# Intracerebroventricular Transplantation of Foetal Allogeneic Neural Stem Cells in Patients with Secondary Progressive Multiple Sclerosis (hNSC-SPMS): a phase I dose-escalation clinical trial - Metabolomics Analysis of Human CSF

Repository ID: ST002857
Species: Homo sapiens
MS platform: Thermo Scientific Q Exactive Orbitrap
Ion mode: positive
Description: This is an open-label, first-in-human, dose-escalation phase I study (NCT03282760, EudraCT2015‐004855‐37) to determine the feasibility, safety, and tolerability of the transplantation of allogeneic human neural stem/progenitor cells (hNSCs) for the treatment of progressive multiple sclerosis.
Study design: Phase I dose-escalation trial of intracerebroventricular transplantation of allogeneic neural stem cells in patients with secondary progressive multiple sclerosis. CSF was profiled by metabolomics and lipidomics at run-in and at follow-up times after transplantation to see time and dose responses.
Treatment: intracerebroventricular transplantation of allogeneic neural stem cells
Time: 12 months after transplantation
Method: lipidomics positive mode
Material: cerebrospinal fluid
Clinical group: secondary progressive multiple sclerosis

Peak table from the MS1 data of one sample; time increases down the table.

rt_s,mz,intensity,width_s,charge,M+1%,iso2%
222,850.7857,4.4e4,10,-,-,-
222,136.9402,3.7e4,31,-,-,-
222,218.9434,3.6e4,91,-,-,-
222,838.7857,3.4e4,9,-,-,-
222,351.0015,3.1e4,14,-,-,-
222,261.1485,2.8e4,95,-,-,-
222,559.4938,2.7e4,46,-,-,-
222,382.9495,2.7e4,40,-,-,-
222,156.0422,2.5e4,20,-,-,-
222,218.1752,1.8e4,34,-,-,-
223,852.8005,5.4e4,5,-,-,-
223,968.7694,5.1e4,9,1,68,-
223,340.3484,4.1e4,87,-,-,-
223,366.9756,3.7e4,57,-,-,-
223,531.2723,2.4e4,51,-,-,-
223,523.1883,1.7e4,33,-,-,-
225,383.2217,2.5e4,76,-,-,-
225,794.4463,1.8e4,35,-,-,-
225,431.0686,1.8e4,37,-,-,-
225,198.1489,1.7e4,29,-,-,-
226,414.1852,1.9e4,33,-,-,-
226,279.2319,1.6e4,25,-,-,-
227,448.2694,1.0e5,86,1,31,-
227,937.8607,9.0e4,17,1,79,40
227,462.2937,4.1e4,93,-,-,-
227,286.3017,1.6e4,31,-,-,-
227,493.4083,1.6e4,29,-,-,-
227,570.1896,1.6e4,9,-,-,-
227,372.3193,1.6e4,31,-,-,-
227,168.0373,1.5e4,20,-,-,-
228,972.8987,7.2e4,16,1,86,51
228,702.3995,3.8e4,81,-,-,-
228,526.2816,3.0e4,73,-,-,-
228,734.3895,2.4e4,68,-,-,-
228,437.2272,2.0e4,22,-,-,-
228,470.2540,1.4e4,20,-,-,-
228,195.1381,1.2e4,9,-,-,-
230,299.1642,6.3e4,83,-,-,-
230,173.0962,4.5e4,85,-,-,-
230,316.3211,4.4e4,50,-,-,-
